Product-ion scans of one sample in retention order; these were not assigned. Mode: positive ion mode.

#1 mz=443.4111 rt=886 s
Large [above 30% of base peak] at m/z 233.172; 443.408.
Medium [5-30%] at m/z 117.089; 137.102; 172.154; 177.105; 234.176; 260.009; 269.148; 273.036; 295.026; 309.878; 312.312; 325.259; 329.326; 343.732; 351.935; 369.774; 382.784; 389.470; 399.221; 401.763.

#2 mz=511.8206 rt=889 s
Large [above 30% of base peak] at m/z 215.972.
Medium [5-30%] at m/z 202.952; 213.977; 216.975; 217.971; 233.983; 453.782.
Small [below 5%] at m/z 267.047; 277.881; 311.858; 406.740; 413.217; 446.787; 451.788; 454.040; 466.816; 467.807; 468.789; 470.776; 471.268; 474.096; 487.153.

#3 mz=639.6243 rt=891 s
Large [above 30% of base peak] at m/z 133.043; 149.038; 193.014; 277.105; 291.124; 311.310; 312.314; 329.321; 330.323; 508.316; 605.428.
Medium [5-30%] at m/z 127.084; 135.024; 143.122; 157.134; 173.130; 185.167; 241.229; 269.264; 306.082; 372.312; 507.313.

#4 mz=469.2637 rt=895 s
Large [above 30% of base peak] at m/z 215.972; 233.172; 338.187; 425.223; 443.233.
Medium [5-30%] at m/z 184.011; 289.835; 320.791; 334.864; 339.189; 346.848; 366.799; 380.782; 384.188; 384.783; 385.200; 396.774; 402.744; 408.784; 426.225; 430.826; 433.728.

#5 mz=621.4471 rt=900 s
Large [above 30% of base peak] at m/z 507.316; 605.425; 606.425; 607.425.
Medium [5-30%] at m/z 252.979; 263.984; 283.004; 360.732; 377.943; 434.779; 460.674; 483.702; 486.686; 499.017; 508.318; 509.311; 520.655; 527.782; 533.703; 563.646; 588.756; 608.428.

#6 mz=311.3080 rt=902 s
Large [above 30% of base peak] at m/z 185.887; 208.877; 214.895; 224.830; 226.027; 226.825; 230.771; 231.883; 250.894; 254.864; 255.867; 256.258; 258.861; 266.849; 272.876.
Medium [5-30%] at m/z 143.109; 209.863; 235.833; 251.897; 272.263; 293.860; 308.893.

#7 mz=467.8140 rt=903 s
Large [above 30% of base peak] at m/z 215.972; 338.188; 339.194; 363.792; 384.190; 425.221; 430.195; 443.234.
Medium [5-30%] at m/z 233.173; 283.172; 311.860; 375.172; 381.192; 397.793; 402.204; 406.769; 409.746; 412.769; 426.034; 428.227; 430.237; 447.192.

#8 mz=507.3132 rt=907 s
Large [above 30% of base peak] at m/z 202.952; 215.972.
Medium [5-30%] at m/z 146.946; 174.945; 192.956; 200.956; 214.978; 241.000; 252.844; 253.014; 268.294; 275.887; 289.785; 311.809; 318.793; 338.768; 355.822; 360.806; 369.249; 378.774; 398.780; 413.214.

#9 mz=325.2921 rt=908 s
Large [above 30% of base peak] at m/z 207.004; 217.189; 218.865; 242.796; 244.794; 246.789; 246.858; 264.869; 265.807; 279.093; 285.275.
Medium [5-30%] at m/z 191.850; 192.913; 217.856; 240.907; 245.801; 248.852; 250.948; 251.913; 252.831; 252.867; 258.857.

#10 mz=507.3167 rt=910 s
Large [above 30% of base peak] at m/z 174.944; 202.951; 215.973.
Medium [5-30%] at m/z 192.955; 193.960; 202.021; 203.981; 216.971; 278.985; 285.928; 292.863; 297.813; 310.865; 327.893; 335.792; 351.029; 362.814; 368.038; 391.731; 408.793; 410.078; 438.800.

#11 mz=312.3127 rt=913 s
Large [above 30% of base peak] at m/z 123.073; 124.944; 159.975; 163.834; 164.823; 185.890; 187.953; 189.959; 190.833; 192.132; 192.837; 203.897; 208.837; 214.894; 217.862; 228.858; 234.836; 237.875; 239.905; 250.830; 256.257; 272.874.

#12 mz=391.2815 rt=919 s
Large [above 30% of base peak] at m/z 149.017.
Medium [5-30%] at m/z 167.027; 195.116; 223.061; 245.996; 260.872; 285.860; 293.853; 300.302; 300.837; 311.159; 324.095; 327.945; 330.311; 336.167; 342.862; 343.291; 346.898; 349.200; 351.943; 353.048; 355.066.

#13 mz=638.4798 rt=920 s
Large [above 30% of base peak] at m/z 311.309; 329.321; 387.306; 507.314; 508.320; 605.426; 606.432.
Medium [5-30%] at m/z 157.134; 315.301; 330.323; 371.316; 382.730; 388.315; 389.933; 453.779; 470.691; 511.312; 559.665; 586.815; 607.422; 620.730; 623.440.

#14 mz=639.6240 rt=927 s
Large [above 30% of base peak] at m/z 157.134; 311.309; 329.321.
Medium [5-30%] at m/z 125.126; 133.042; 149.038; 227.214; 241.228; 262.874; 291.122; 309.293; 313.290; 330.324; 371.313; 387.308; 507.316; 508.319; 509.312; 605.427; 606.423; 607.424; 639.632.

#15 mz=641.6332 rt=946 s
Large [above 30% of base peak] at m/z 311.309; 329.319; 639.628.
Medium [5-30%] at m/z 133.044; 149.039; 171.150; 185.167; 227.213; 295.276; 312.309; 330.322; 331.299; 371.313; 372.314; 385.324; 405.316; 507.317; 508.319; 509.314; 605.425; 606.430; 641.630.

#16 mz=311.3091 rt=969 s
Large [above 30% of base peak] at m/z 123.111; 134.870; 146.946; 154.876; 180.922; 185.888; 195.940; 200.859; 216.847; 217.880; 219.171; 226.870; 236.849; 256.255; 270.299.
Medium [5-30%] at m/z 164.868; 180.862; 186.873; 193.851; 215.866; 245.793; 290.881.

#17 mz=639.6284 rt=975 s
Large [above 30% of base peak] at m/z 311.309; 329.318; 371.312; 605.424.
Medium [5-30%] at m/z 119.027; 171.149; 172.148; 188.176; 201.178; 211.184; 214.201; 256.251; 269.259; 283.278; 295.280; 312.311; 313.288; 313.315; 325.129; 507.312; 508.314; 639.626.

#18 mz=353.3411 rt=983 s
Large [above 30% of base peak] at m/z 119.079; 125.125; 143.116; 151.143; 155.118; 164.824; 167.103; 171.151; 174.000; 174.942; 184.009; 185.169; 199.866; 199.980; 216.882; 227.193; 232.874; 249.251; 254.880; 265.836; 280.123; 336.185.

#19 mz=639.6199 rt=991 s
Large [above 30% of base peak] at m/z 639.628.
Medium [5-30%] at m/z 311.308; 312.314; 329.321; 371.315; 507.315; 508.318; 509.316; 605.424; 606.431; 607.426.
Small [below 5%] at m/z 133.042; 188.187; 211.138; 313.288; 359.740; 387.301; 521.617; 543.151; 561.402; 608.421; 623.442.

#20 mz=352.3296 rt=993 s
Large [above 30% of base peak] at m/z 311.308; 312.314; 329.319.
Medium [5-30%] at m/z 127.087; 129.103; 143.120; 158.135; 171.150; 185.166; 199.182; 213.199; 227.214; 231.209; 241.229; 242.236; 245.224; 255.245; 259.243; 283.278; 301.285; 309.293; 330.325.

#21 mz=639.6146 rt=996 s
Large [above 30% of base peak] at m/z 133.043; 157.134; 171.151; 259.240; 269.262; 291.122; 311.309; 312.312; 329.320; 330.323; 507.315; 509.313; 605.425; 606.426.
Medium [5-30%] at m/z 185.167; 194.993; 255.242; 277.104; 277.123; 277.849; 281.262; 387.304.

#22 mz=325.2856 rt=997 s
Large [above 30% of base peak] at m/z 242.797; 279.087; 285.274; 286.278; 311.308; 325.290.
Medium [5-30%] at m/z 159.963; 176.986; 203.171; 224.041; 224.851; 239.857; 244.789; 258.859; 260.020; 262.810; 275.885; 284.889; 291.210; 292.919; 293.894; 312.310.

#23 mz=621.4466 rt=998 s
Large [above 30% of base peak] at m/z 143.118; 157.134; 171.150; 178.995; 193.076; 194.998; 209.009; 213.003; 225.038; 237.037; 277.107; 307.116; 381.140; 405.773; 407.978; 409.853; 435.990; 446.858; 509.308; 517.669; 521.162; 605.422.

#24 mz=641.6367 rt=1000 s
Large [above 30% of base peak] at m/z 639.627.
Medium [5-30%] at m/z 311.309; 329.320; 508.317; 605.427; 606.430; 641.631.
Small [below 5%] at m/z 133.044; 312.308; 313.312; 330.319; 371.314; 372.316; 387.306; 405.321; 507.318; 509.324; 510.315; 607.425; 614.581; 623.441; 624.444.

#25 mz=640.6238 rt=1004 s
Large [above 30% of base peak] at m/z 119.028; 133.042; 143.119; 311.309; 329.320; 605.428.
Medium [5-30%] at m/z 135.022; 149.038; 157.132; 171.149; 187.146; 213.196; 227.212; 255.245; 259.240; 308.113; 309.289; 312.311; 330.328; 331.298; 507.314; 509.324.

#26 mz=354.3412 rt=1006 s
Large [above 30% of base peak] at m/z 311.309; 312.311; 329.320; 352.336.
Medium [5-30%] at m/z 127.087; 171.151; 185.165; 227.214; 241.230; 309.294; 313.311; 330.323.
Small [below 5%] at m/z 129.102; 199.183; 213.199; 251.268; 255.246; 281.262; 283.277; 310.295; 331.323; 354.340.

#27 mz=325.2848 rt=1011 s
Large [above 30% of base peak] at m/z 195.927; 198.939; 205.880; 216.907; 219.824; 245.844; 279.090; 280.091.
Medium [5-30%] at m/z 113.017; 141.963; 150.951; 157.835; 168.918; 184.880; 184.924; 205.983; 206.828; 214.003; 222.839; 241.912; 260.809; 289.948.

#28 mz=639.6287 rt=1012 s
Large [above 30% of base peak] at m/z 639.628.
Medium [5-30%] at m/z 311.309; 329.321; 371.316; 507.315; 508.320; 605.426; 606.427; 607.430.
Small [below 5%] at m/z 295.280; 312.315; 313.318; 331.204; 372.316; 375.884; 403.339; 406.315; 501.157; 509.317; 560.667; 603.179; 608.422.

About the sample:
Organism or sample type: Aspergillus niger
Instrument: impact II
Study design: Aspergillus niger ATCC 1015 was grown in three different media (YPD, AF6 and EG:JM) to compare its metabolite profiles.
Sample: strain: ATCC 1015; medium: AF6
Study: Aspergillus niger ATCC 1015 in different media
